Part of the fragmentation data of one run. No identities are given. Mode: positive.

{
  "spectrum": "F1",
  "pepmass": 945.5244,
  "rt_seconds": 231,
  "peakList": [[945.5242, 100], [215.1269, 2], [303.1771, 2], [89.0580, 2], [941.5434, 1], [941.5707, 1], [942.5729, 1], [943.5417, 1], [757.4224, 1], [348.2196, 1], [216.1309, 1], [167.0684, 1], [538.1573, 1], [133.1020, 1], [679.2277, 1], [470.3291, 1], [449.2325, 1], [622.0167, 1], [835.2949, 1]]
}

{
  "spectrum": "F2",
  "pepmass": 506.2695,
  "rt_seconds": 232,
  "peakList": [[506.2693, 100], [503.2755, 29], [486.2715, 13], [503.7592, 12], [215.1270, 11], [504.2840, 9], [133.0872, 4], [269.1356, 4], [486.7808, 4], [277.0975, 3], [398.2429, 3], [343.1762, 2], [177.1118, 2], [418.7199, 2], [97.0993, 2], [189.0447, 2], [216.1300, 2], [277.1249, 2], [487.2952, 2], [233.0726, 2], [365.6862, 2], [406.2122, 2]]
}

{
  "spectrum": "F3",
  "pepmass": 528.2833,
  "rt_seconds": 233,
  "peakList": [[528.2842, 100], [525.2751, 24], [215.1267, 20], [508.2874, 13], [525.7770, 13], [508.7887, 12], [171.0996, 9], [526.2771, 8], [133.0839, 7], [517.2943, 4], [259.1522, 4], [526.2410, 3], [189.0401, 3], [351.1389, 3], [229.1417, 3], [227.0615, 2], [177.1075, 2], [183.0683, 2], [432.2473, 2], [259.1134, 2], [121.0740, 2], [233.0678, 2]]
}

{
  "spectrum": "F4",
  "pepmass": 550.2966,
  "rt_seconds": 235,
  "peakList": [[550.2957, 100], [547.2991, 22], [215.1272, 16], [548.3032, 13], [547.7939, 12], [530.3018, 10], [530.8047, 10], [89.0617, 5], [133.0850, 4], [486.2777, 3], [197.1156, 3], [387.1934, 3], [277.1003, 2], [539.2989, 2], [493.2610, 2], [233.0635, 2], [531.2994, 2], [539.8145, 2], [189.1138, 2], [349.1921, 2], [508.7872, 2], [393.2114, 2]]
}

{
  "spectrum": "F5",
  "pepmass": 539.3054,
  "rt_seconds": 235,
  "peakList": [[215.1275, 100], [530.2996, 82], [530.8021, 46], [537.3383, 45], [536.7689, 38], [537.2979, 29], [125.0952, 26], [89.0610, 25], [133.0849, 23], [536.2653, 22], [464.2529, 18], [97.0990, 14], [481.2577, 13], [303.1816, 13], [197.1166, 12], [536.3250, 11], [259.1519, 11], [171.1047, 10], [189.1087, 10], [519.3198, 10], [437.2356, 10], [519.8104, 10]]
}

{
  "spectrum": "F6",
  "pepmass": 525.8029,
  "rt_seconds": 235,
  "peakList": [[215.1271, 100], [89.0586, 31], [177.1112, 27], [133.0849, 22], [508.2879, 19], [508.7936, 15], [303.1794, 15], [121.0735, 12], [216.1321, 12], [523.3112, 11], [519.3070, 10], [347.2046, 9], [259.1528, 9], [221.1375, 8], [435.2593, 7], [391.2259, 6], [189.1112, 6], [464.2680, 6], [506.3059, 5], [523.2476, 5], [443.2666, 5], [171.0998, 5]]
}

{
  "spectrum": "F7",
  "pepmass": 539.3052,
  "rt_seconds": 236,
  "peakList": [[215.1269, 100], [530.2991, 64], [530.7975, 38], [133.0850, 29], [537.3382, 27], [89.0604, 25], [531.2974, 18], [125.0945, 16], [536.7668, 16], [171.1026, 15], [207.1110, 14], [536.2762, 13], [259.1530, 12], [197.1167, 11], [464.2605, 11], [486.2733, 10], [508.7896, 10], [121.0740, 10], [247.1394, 10], [177.1103, 9], [398.2237, 9], [393.2050, 9]]
}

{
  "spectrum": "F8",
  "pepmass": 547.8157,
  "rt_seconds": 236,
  "peakList": [[215.1273, 100], [530.8000, 40], [530.2998, 34], [89.0601, 26], [216.1300, 18], [133.0877, 17], [531.3029, 15], [177.1095, 14], [259.1552, 12], [545.3083, 11], [539.3063, 11], [462.2352, 10], [545.2536, 10], [303.1822, 10], [464.7634, 9], [125.0951, 9], [527.8079, 9], [171.1024, 9], [391.2400, 9], [420.7391, 8], [454.2684, 8], [539.7983, 8]]
}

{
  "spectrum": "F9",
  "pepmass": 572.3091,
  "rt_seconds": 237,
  "peakList": [[572.3089, 100], [569.3008, 17], [215.1289, 9], [552.3137, 9], [569.8064, 8], [552.8157, 8], [570.3055, 7], [561.3177, 3], [133.0867, 3], [89.0573, 2], [553.3135, 2], [177.1138, 2], [570.8025, 1], [171.1014, 1], [229.1471, 1], [464.2618, 1], [233.0668, 1], [216.1313, 1], [303.1818, 1], [476.2610, 1], [561.8434, 1], [555.3325, 1]]
}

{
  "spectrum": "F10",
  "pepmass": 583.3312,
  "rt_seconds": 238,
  "peakList": [[215.1268, 100], [580.2995, 43], [574.8311, 40], [574.3212, 39], [133.0853, 18], [177.1146, 14], [89.0611, 13], [581.2946, 13], [121.0747, 13], [575.3282, 13], [259.1531, 12], [581.3216, 11], [295.1617, 11], [530.8041, 11], [580.3657, 11], [125.0925, 11], [197.1204, 10], [303.1746, 10], [580.8059, 10], [97.1020, 10], [508.2803, 9], [563.3304, 9]]
}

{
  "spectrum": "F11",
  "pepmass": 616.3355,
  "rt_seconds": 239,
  "peakList": [[616.3356, 100], [613.3262, 21], [215.1263, 15], [613.8286, 9], [596.3408, 8], [614.3632, 7], [596.8392, 6], [540.0072, 5], [89.0584, 5], [287.9461, 3], [393.9668, 3], [216.1351, 3], [331.9539, 3], [245.9372, 3], [274.9358, 3], [477.9864, 3], [133.0835, 3], [605.8398, 2], [605.3475, 2], [455.9848, 2], [475.9915, 2], [277.0981, 2]]
}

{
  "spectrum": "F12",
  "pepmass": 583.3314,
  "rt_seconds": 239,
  "peakList": [[215.1282, 100], [574.8295, 49], [574.3215, 35], [133.0858, 34], [216.1326, 25], [581.3629, 23], [199.1331, 22], [581.3099, 20], [486.2763, 18], [89.0586, 17], [580.2905, 17], [259.1541, 16], [580.3501, 14], [508.7819, 13], [493.2682, 12], [145.0865, 12], [508.2822, 11], [303.1811, 11], [465.2469, 11], [575.3286, 11], [101.0584, 10], [537.2928, 10]]
}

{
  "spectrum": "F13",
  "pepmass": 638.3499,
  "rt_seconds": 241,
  "peakList": [[638.3495, 100], [635.3460, 22], [215.1269, 13], [635.8697, 11], [636.3658, 11], [618.3555, 8], [627.3656, 5], [618.8507, 5], [89.0592, 3], [133.0841, 3], [216.1344, 2], [619.3654, 2], [596.8418, 2], [387.2016, 2], [273.1520, 2], [461.2699, 2], [161.1206, 2], [628.3706, 2], [417.1558, 1], [627.8428, 1], [199.1313, 1], [309.1589, 1]]
}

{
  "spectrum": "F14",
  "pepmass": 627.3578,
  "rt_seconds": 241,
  "peakList": [[215.1254, 100], [624.0327, 66], [624.3239, 50], [618.3583, 37], [624.8136, 28], [625.3175, 26], [618.8472, 22], [133.0841, 20], [121.0710, 18], [89.0579, 17], [303.1785, 15], [197.1157, 14], [625.0377, 14], [627.3550, 14], [87.0430, 13], [624.3678, 12], [508.2886, 12], [177.1139, 12], [623.8287, 12], [101.0578, 10], [530.3151, 10], [185.0963, 10]]
}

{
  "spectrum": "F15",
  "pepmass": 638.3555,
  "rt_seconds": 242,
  "peakList": [[638.3475, 100], [215.1274, 57], [635.3493, 32], [636.3685, 30], [177.1120, 23], [133.0859, 18], [89.0585, 16], [635.8371, 15], [216.1294, 10], [309.1977, 9], [618.8492, 9], [618.3577, 8], [347.2050, 7], [629.3705, 6], [303.1746, 5], [134.0880, 5], [634.8698, 4], [259.1516, 4], [395.1405, 4], [629.8746, 4], [635.2464, 4], [627.3620, 4]]
}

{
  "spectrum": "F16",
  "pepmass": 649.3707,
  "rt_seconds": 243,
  "peakList": [[215.1287, 100], [646.3383, 61], [647.3206, 52], [133.0832, 50], [640.3682, 40], [645.8469, 33], [640.8665, 27], [177.1092, 26], [641.3755, 21], [177.0496, 18], [347.2118, 18], [195.1257, 18], [635.3777, 16], [189.1118, 15], [238.1501, 15], [351.1859, 15], [259.1548, 14], [253.1512, 13], [645.3586, 13], [377.1570, 13], [121.0736, 13], [216.1336, 13]]
}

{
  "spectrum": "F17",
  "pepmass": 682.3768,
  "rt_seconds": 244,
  "peakList": [[682.3746, 100], [680.3891, 25], [679.8866, 20], [215.1252, 20], [679.3932, 18], [353.2275, 11], [662.8774, 8], [89.0575, 7], [662.3767, 6], [177.1080, 6], [671.3806, 5], [349.2050, 4], [354.2322, 4], [171.0978, 4], [671.8915, 3], [672.3719, 3], [87.0441, 3], [133.0841, 3], [371.2189, 3], [233.0735, 3], [472.2650, 3], [508.2908, 3]]
}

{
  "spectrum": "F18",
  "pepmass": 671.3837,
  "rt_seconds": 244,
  "peakList": [[215.1264, 100], [89.0594, 38], [662.3795, 28], [668.3398, 22], [669.3585, 22], [177.1109, 19], [259.1590, 18], [268.1390, 18], [668.8442, 17], [133.0868, 17], [216.1334, 16], [369.1933, 15], [481.2568, 14], [657.3627, 13], [668.3016, 13], [203.0967, 12], [245.0689, 12], [371.2135, 12], [189.1112, 12], [209.0890, 11], [251.1359, 11], [660.4077, 11]]
}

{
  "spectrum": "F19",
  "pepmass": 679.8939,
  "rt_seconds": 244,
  "peakList": [[215.1260, 100], [353.2303, 95], [662.3785, 64], [678.3684, 53], [177.1150, 45], [677.3799, 43], [662.8858, 38], [671.3793, 36], [259.1516, 29], [380.1611, 28], [199.1290, 26], [353.2005, 26], [359.1477, 25], [495.2429, 25], [349.1967, 23], [350.2161, 23], [133.0867, 23], [347.1910, 22], [89.0610, 21], [676.3493, 20], [153.0900, 19], [271.1270, 19]]
}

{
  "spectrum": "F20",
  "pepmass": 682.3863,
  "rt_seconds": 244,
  "peakList": [[215.1263, 100], [679.3813, 71], [679.8785, 47], [680.3796, 45], [353.2303, 29], [133.0852, 28], [89.0603, 20], [680.8796, 19], [177.1154, 18], [221.1345, 16], [351.2198, 16], [259.1492, 15], [662.3730, 15], [199.1330, 12], [597.3585, 11], [233.0644, 9], [673.4064, 8], [435.2555, 8], [121.0735, 8], [680.4557, 8], [479.2798, 8], [101.0623, 8]]
}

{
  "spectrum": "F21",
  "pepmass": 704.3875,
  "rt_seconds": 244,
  "peakList": [[704.3843, 100], [702.4128, 16], [701.3762, 16], [701.8856, 14], [215.1281, 10], [89.0584, 9], [199.1274, 5], [684.9031, 5], [133.0845, 5], [525.2854, 4], [197.1164, 4], [333.1368, 4], [367.2130, 4], [507.2717, 4], [253.1845, 4], [393.2093, 3], [329.1815, 3], [438.7196, 3], [423.2411, 3], [279.1798, 3], [666.2058, 3], [299.1364, 3]]
}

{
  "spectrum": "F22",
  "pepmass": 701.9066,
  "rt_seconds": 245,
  "peakList": [[701.9088, 100], [215.1300, 85], [229.1363, 44], [369.1959, 44], [133.0833, 42], [177.1162, 37], [699.3350, 33], [89.0599, 30], [530.2961, 27], [699.4387, 27], [664.3792, 24], [693.4208, 23], [299.1365, 21], [195.1077, 20], [405.2234, 20], [199.1327, 19], [389.1855, 19], [625.3478, 19], [698.8730, 19], [359.6885, 18], [415.2072, 18], [653.3229, 18]]
}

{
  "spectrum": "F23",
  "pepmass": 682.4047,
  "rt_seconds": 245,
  "peakList": [[679.3823, 100], [215.1256, 82], [680.3961, 41], [680.3628, 38], [185.1188, 35], [216.1282, 33], [133.0844, 32], [679.8952, 32], [199.1293, 26], [679.3112, 21], [177.1098, 20], [351.2142, 18], [530.3027, 18], [197.1157, 18], [283.1794, 18], [89.0581, 17], [592.8163, 17], [303.1896, 16], [309.1328, 16], [353.2318, 16], [121.0675, 16], [674.3845, 16]]
}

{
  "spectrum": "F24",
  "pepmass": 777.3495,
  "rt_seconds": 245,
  "peakList": [[777.3542, 100], [775.4277, 13], [775.5010, 6], [594.2703, 5], [375.1319, 5], [461.1842, 4], [193.1271, 4], [247.0832, 4], [331.2009, 4], [774.2944, 4], [207.0996, 4], [351.1840, 4], [546.3140, 4], [224.1161, 4], [341.0249, 4], [151.0736, 4], [202.1082, 4], [307.1007, 4], [418.2034, 3], [571.3027, 3], [594.2208, 3], [736.3832, 3]]
}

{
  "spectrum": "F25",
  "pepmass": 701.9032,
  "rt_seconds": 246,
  "peakList": [[215.1280, 100], [133.0854, 98], [700.3783, 83], [701.8992, 75], [698.3503, 61], [216.1301, 55], [695.3997, 47], [698.4134, 46], [123.0436, 42], [455.2374, 42], [699.3986, 42], [89.0583, 41], [233.1340, 41], [151.0375, 37], [309.1906, 37], [349.2027, 37], [684.8884, 37], [693.4246, 37], [233.1643, 35], [436.6740, 35], [693.9099, 35], [221.1431, 34]]
}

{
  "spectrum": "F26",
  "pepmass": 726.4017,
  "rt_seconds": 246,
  "peakList": [[726.3983, 100], [724.4244, 34], [723.4044, 33], [723.9175, 31], [215.1269, 24], [715.9164, 10], [133.0844, 9], [177.1153, 8], [706.9112, 6], [184.0726, 6], [283.1780, 6], [514.2492, 6], [703.4021, 6], [353.2356, 5], [89.0585, 5], [714.3614, 5], [710.8884, 5], [221.1351, 5], [377.2249, 5], [717.8881, 5], [121.0766, 4], [463.2289, 4]]
}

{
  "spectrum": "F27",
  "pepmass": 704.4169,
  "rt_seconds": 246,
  "peakList": [[215.1278, 100], [701.8812, 34], [702.4033, 29], [133.0870, 28], [701.3593, 20], [121.0741, 17], [216.1278, 16], [471.2750, 16], [696.4256, 16], [351.2055, 16], [221.1436, 15], [371.9096, 14], [683.9486, 14], [701.4164, 14], [248.0733, 14], [279.1865, 14], [356.2221, 14], [347.1982, 13], [639.3690, 12], [700.8166, 12], [342.1570, 12], [363.1768, 11]]
}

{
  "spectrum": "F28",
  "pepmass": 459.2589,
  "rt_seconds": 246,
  "peakList": [[459.2544, 100], [457.2133, 10], [155.1038, 9], [250.1615, 8], [457.2729, 7], [141.1067, 7], [223.1309, 6], [433.9680, 6], [99.0479, 6], [154.0931, 6], [305.1810, 6], [421.1942, 6], [137.0267, 6], [421.2700, 6], [426.2313, 6], [257.1184, 5], [363.6683, 5], [197.0483, 5], [365.1856, 5], [147.1195, 5], [242.1313, 5], [295.1098, 5]]
}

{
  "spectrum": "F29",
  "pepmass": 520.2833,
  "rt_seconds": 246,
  "peakList": [[520.2885, 100], [199.1317, 56], [517.2666, 38], [89.0593, 37], [518.2826, 26], [184.1229, 17], [173.1199, 14], [517.7818, 13], [323.1984, 11], [219.1344, 11], [505.3252, 11], [269.1413, 11], [133.0829, 10], [381.8910, 10], [207.0532, 10], [509.7820, 10], [213.1132, 9], [166.0847, 9], [283.1860, 9], [229.1389, 9], [504.3096, 9], [261.1478, 8]]
}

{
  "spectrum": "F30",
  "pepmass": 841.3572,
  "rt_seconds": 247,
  "peakList": [[841.3560, 100], [839.4459, 16], [735.2971, 7], [837.4195, 6], [838.4472, 5], [419.2557, 3], [607.2450, 3], [231.0669, 3], [233.1476, 3], [821.4091, 3], [553.2383, 2], [709.3350, 2], [838.3942, 2], [838.8925, 2], [195.0735, 2], [315.1478, 2], [455.1707, 2], [781.6296, 2], [415.1778, 2], [599.2636, 2], [620.3318, 2], [676.1122, 2]]
}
